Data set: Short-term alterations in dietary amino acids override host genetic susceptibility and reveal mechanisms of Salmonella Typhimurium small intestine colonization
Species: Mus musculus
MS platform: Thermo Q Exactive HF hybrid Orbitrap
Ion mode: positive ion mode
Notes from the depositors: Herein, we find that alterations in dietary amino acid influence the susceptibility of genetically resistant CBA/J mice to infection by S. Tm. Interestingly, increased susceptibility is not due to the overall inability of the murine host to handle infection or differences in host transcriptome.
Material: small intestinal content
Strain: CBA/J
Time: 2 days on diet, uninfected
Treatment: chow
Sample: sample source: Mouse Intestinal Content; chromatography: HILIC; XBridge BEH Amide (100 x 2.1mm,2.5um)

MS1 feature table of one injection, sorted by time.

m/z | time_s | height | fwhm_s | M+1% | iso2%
314.1345 | 611 | 7.6e5 | 5 | 15 | -
224.1758 | 611 | 6.4e5 | 14 | - | -
261.1557 | 612 | 2.3e6 | 4 | 12 | -
362.1304 | 612 | 8.5e5 | 5 | - | -
375.1985 | 613 | 4.4e5 | 6 | - | -
289.1618 | 613 | 8.0e5 | 5 | - | -
332.1927 | 613 | 6.2e5 | 6 | 17 | -
404.1887 | 613 | 4.1e5 | 6 | 13 | -
346.1832 | 614 | 4.2e5 | 6 | 15 | 20
328.1251 | 615 | 1.7e6 | 6 | 13 | -
391.1934 | 617 | 1.1e6 | 5 | - | -
522.2029 | 617 | 1.1e6 | 1 | 21 | -
252.1634 | 617 | 4.1e5 | 20 | - | -
390.2093 | 617 | 3.9e5 | 5 | 16 | 16
447.2196 | 617 | 6.4e5 | 5 | 20 | -
418.2043 | 617 | 4.2e5 | 8 | - | -
319.1612 | 618 | 3.3e6 | 6 | 14 | -
572.2423 | 618 | 1.9e6 | 4 | 21 | 4
362.2032 | 618 | 4.2e5 | 4 | 15 | -
263.1237 | 618 | 5.3e5 | 4 | 11 | -
376.1825 | 618 | 3.8e5 | 4 | - | -
363.1872 | 619 | 2.2e6 | 3 | 15 | 2
383.2287 | 619 | 1.0e6 | 3 | 21 | -
598.2089 | 619 | 5.5e5 | 10 | 25 | -
291.1661 | 619 | 4.7e5 | 3 | 14 | -
390.1981 | 619 | 4.3e5 | 5 | 19 | -
298.1873 | 619 | 9.3e5 | 4 | 13 | -
389.2141 | 619 | 5.9e5 | 2 | 14 | -
412.1937 | 619 | 4.7e5 | 3 | 17 | -
110.0086 | 619 | 2.3e6 | 1 | - | -
689.2109 | 619 | 9.4e5 | 3 | 28 | 7
153.0328 | 620 | 2.6e6 | 1 | - | -
128.0192 | 620 | 2.4e6 | 1 | - | -
169.0459 | 620 | 1.6e6 | 1 | - | -
73.5318 | 621 | 5.0e5 | 1 | - | -
123.0403 | 621 | 1.8e6 | 2 | - | -
152.0386 | 621 | 1.8e6 | 1 | 18 | -
73.5318 | 622 | 1.0e6 | 1 | - | -
82.5376 | 622 | 2.6e6 | 2 | - | -
123.0403 | 622 | 3.0e6 | 1 | - | -
82.0143 | 622 | 1.4e6 | 3 | 4 | -
156.0309 | 622 | 8.0e5 | 9 | - | -
94.0453 | 623 | 1.7e6 | 2 | - | -
378.9957 | 623 | 8.7e5 | 6 | 41 | -
192.0618 | 623 | 7.9e5 | 11 | 16 | 24
296.9426 | 623 | 5.7e5 | 9 | - | -
130.0168 | 623 | 1.4e6 | 2 | - | -
157.0277 | 623 | 9.5e5 | 11 | - | -
200.9730 | 623 | 5.0e5 | 9 | - | -
269.0105 | 623 | 4.8e5 | 9 | - | -
83.0380 | 623 | 4.3e5 | 3 | - | -
146.0298 | 623 | 7.7e5 | 11 | - | -
425.9516 | 623 | 5.2e5 | 7 | - | -
337.9691 | 623 | 2.9e6 | 8 | 36 | 42
224.9897 | 623 | 1.9e6 | 9 | 10 | 16
355.9797 | 623 | 1.0e6 | 8 | 40 | 41
309.9742 | 623 | 7.9e5 | 7 | 33 | 37
424.9553 | 623 | 5.6e5 | 7 | - | -
83.5363 | 623 | 5.4e5 | 10 | - | -
124.0411 | 623 | 4.7e5 | 3 | - | -
423.9545 | 624 | 1.0e6 | 7 | - | -
268.9477 | 624 | 6.1e5 | 9 | - | -
115.0043 | 624 | 5.6e5 | 11 | - | -
410.9229 | 624 | 5.4e5 | 7 | - | -
735.2035 | 624 | 4.5e5 | 6 | - | -
268.0134 | 624 | 4.4e5 | 9 | - | -
152.0325 | 624 | 4.1e5 | 11 | - | -
150.0513 | 624 | 4.0e5 | 8 | - | -
689.1977 | 624 | 1.5e6 | 5 | 41 | -
73.5318 | 624 | 1.5e6 | 3 | - | -
182.9624 | 624 | 8.8e5 | 9 | - | -
109.0246 | 624 | 7.3e5 | 7 | 8 | 16
132.0142 | 624 | 6.1e5 | 4 | - | -
283.0260 | 624 | 8.8e5 | 8 | 23 | 29
125.0379 | 624 | 5.0e5 | 11 | - | -
505.1761 | 624 | 4.9e5 | 6 | - | -
123.0402 | 624 | 3.2e6 | 5 | - | -
94.0453 | 624 | 1.9e6 | 2 | - | -
82.0143 | 625 | 1.4e6 | 2 | - | -
73.5317 | 625 | 1.3e6 | 6 | - | -
153.0394 | 625 | 6.1e5 | 7 | - | -
132.0142 | 625 | 6.1e5 | 2 | - | -
94.0453 | 626 | 1.7e6 | 4 | - | -
238.1549 | 626 | 5.5e5 | 8 | - | -
377.1664 | 627 | 4.5e5 | 8 | - | -
132.0141 | 627 | 5.9e5 | 6 | - | -
82.0142 | 628 | 1.4e6 | 6 | 2 | -
109.0246 | 628 | 6.1e5 | 5 | - | -
83.0380 | 628 | 4.2e5 | 6 | - | -
202.9971 | 629 | 2.7e6 | 6 | 5 | 13
347.1671 | 629 | 1.3e6 | 6 | 12 | -
221.0076 | 629 | 3.9e5 | 5 | 15 | 17
316.9773 | 629 | 9.4e5 | 5 | 21 | 30
596.2393 | 629 | 6.5e5 | 6 | 28 | -
523.2062 | 629 | 5.8e5 | 10 | 23 | -
573.1509 | 629 | 5.1e5 | 9 | 28 | -
616.7725 | 629 | 3.8e5 | 6 | 66 | -
319.1610 | 630 | 1.2e6 | 6 | 14 | -
161.9705 | 630 | 3.8e5 | 4 | - | -
331.1347 | 630 | 4.2e5 | 14 | - | -
522.2027 | 630 | 3.0e6 | 9 | - | -
114.0035 | 630 | 2.6e6 | 3 | - | -
111.0118 | 631 | 7.6e5 | 3 | - | -
171.0433 | 631 | 4.7e5 | 3 | 8 | -
488.1972 | 634 | 6.4e5 | 6 | 20 | -
569.8143 | 637 | 5.3e5 | 7 | 67 | -
990.0014 | 637 | 1.1e6 | 5 | - | -
337.1716 | 637 | 1.0e6 | 7 | - | -
377.1778 | 637 | 7.7e5 | 6 | - | -
612.8201 | 637 | 4.8e5 | 5 | - | -
990.5032 | 638 | 1.2e6 | 5 | 25 | -
991.0047 | 638 | 6.8e5 | 5 | - | -
291.1550 | 638 | 5.8e5 | 7 | 13 | -
601.1951 | 638 | 5.5e5 | 5 | - | -
273.1444 | 638 | 4.0e5 | 6 | - | -
349.1717 | 638 | 1.1e6 | 5 | 13 | -
218.1864 | 638 | 1.0e6 | 7 | 11 | -
846.3081 | 639 | 1.6e6 | 5 | 33 | 11
851.2642 | 639 | 7.0e5 | 6 | 35 | 14
377.2182 | 640 | 5.5e5 | 6 | 21 | -
293.1356 | 640 | 1.1e6 | 7 | - | -
353.2182 | 640 | 2.6e6 | 7 | 17 | -
376.1825 | 640 | 6.6e5 | 11 | - | -
390.1981 | 642 | 5.8e5 | 6 | 19 | -
434.2133 | 644 | 2.0e6 | 6 | 18 | 3
325.1604 | 644 | 1.6e6 | 5 | 14 | -
97.0286 | 645 | 7.3e5 | 1 | - | -
393.7200 | 645 | 5.7e5 | 5 | 29 | -
76.0266 | 645 | 2.1e6 | 2 | - | -
399.2237 | 645 | 6.2e5 | 7 | - | -
405.1727 | 645 | 5.6e5 | 6 | - | -
303.2025 | 646 | 9.2e5 | 5 | 16 | -
97.0286 | 646 | 1.5e6 | 1 | - | -
163.0600 | 646 | 1.2e6 | 1 | - | -
261.1920 | 646 | 5.4e5 | 13 | - | -
369.2131 | 646 | 4.9e5 | 6 | - | -
318.1295 | 646 | 3.8e5 | 18 | - | -
85.0288 | 647 | 1.9e6 | 2 | - | -
462.2381 | 647 | 1.4e6 | 6 | 50 | -
145.0495 | 647 | 6.8e5 | 2 | - | -
413.2505 | 647 | 6.3e5 | 6 | 19 | -
377.1666 | 647 | 4.8e5 | 18 | - | -
411.2349 | 647 | 4.2e5 | 4 | - | -
375.2349 | 647 | 4.1e5 | 4 | 16 | -
76.0275 | 647 | 1.6e6 | 1 | - | -
286.1396 | 647 | 7.1e5 | 6 | 14 | -
85.0288 | 647 | 2.9e6 | 1 | - | -
76.1381 | 648 | 2.4e6 | 6 | - | -
667.2290 | 648 | 2.1e6 | 5 | 31 | -
343.1233 | 648 | 1.2e6 | 6 | 16 | -
76.2495 | 648 | 5.9e5 | 5 | - | -
171.3122 | 648 | 4.2e5 | 6 | - | -
175.1190 | 648 | 4.1e5 | 15 | - | -
385.1463 | 648 | 4.1e5 | 6 | - | -
85.0288 | 648 | 3.2e6 | 1 | 7 | -
97.0286 | 648 | 2.8e6 | 4 | - | -
163.0601 | 648 | 2.3e6 | 4 | - | -
171.0614 | 648 | 1.6e6 | 6 | - | -
504.1921 | 648 | 1.1e6 | 5 | 26 | -
342.1393 | 648 | 8.7e5 | 6 | 17 | -
171.0638 | 648 | 8.3e5 | 5 | 11 | -
690.2143 | 648 | 8.3e5 | 11 | - | -
685.2861 | 648 | 7.1e5 | 5 | - | -
679.7433 | 648 | 6.1e5 | 5 | - | -
76.1385 | 649 | 2.2e6 | 1 | - | -
145.0496 | 649 | 1.3e6 | 5 | 8 | -
649.2179 | 649 | 6.3e5 | 5 | 39 | -
109.0283 | 649 | 5.2e5 | 6 | - | -
711.2662 | 649 | 5.2e5 | 6 | - | -
91.0392 | 649 | 4.6e5 | 5 | - | -
85.0288 | 649 | 2.9e6 | 3 | 8 | -
76.0275 | 649 | 2.1e6 | 1 | - | -
688.8120 | 649 | 5.7e5 | 6 | - | -
127.0389 | 649 | 1.1e6 | 6 | - | -
204.0867 | 649 | 7.4e5 | 6 | - | -
688.2651 | 649 | 6.9e5 | 6 | - | -
74.0964 | 649 | 2.3e6 | 2 | - | -
494.7660 | 649 | 4.5e5 | 4 | - | -
861.9061 | 649 | 4.0e5 | 4 | 45 | -
689.2109 | 650 | 3.1e6 | 11 | - | -
846.3079 | 650 | 1.6e6 | 8 | 35 | 11
494.2644 | 650 | 8.1e5 | 5 | 17 | -
578.2667 | 651 | 4.6e5 | 8 | - | -
524.2080 | 651 | 3.7e5 | 5 | - | -
479.2718 | 651 | 2.2e6 | 5 | 44 | -
499.2245 | 651 | 5.0e5 | 8 | - | -
275.2077 | 651 | 6.4e5 | 6 | - | -
438.2081 | 652 | 9.7e5 | 15 | 20 | -
284.1716 | 652 | 1.3e6 | 5 | - | -
204.1707 | 652 | 5.2e5 | 2 | - | -
422.2131 | 652 | 4.7e5 | 7 | - | -
146.1652 | 653 | 2.2e6 | 3 | - | -
347.2288 | 653 | 1.2e6 | 7 | - | -
216.6445 | 653 | 5.6e5 | 5 | 21 | -
445.2404 | 653 | 1.2e6 | 7 | 19 | -
424.1923 | 653 | 7.6e5 | 7 | 17 | -
432.2815 | 653 | 5.5e5 | 5 | - | -
366.1870 | 653 | 1.2e6 | 8 | 16 | -
427.2286 | 653 | 7.9e5 | 6 | 24 | -
402.1618 | 653 | 5.4e5 | 7 | 18 | -
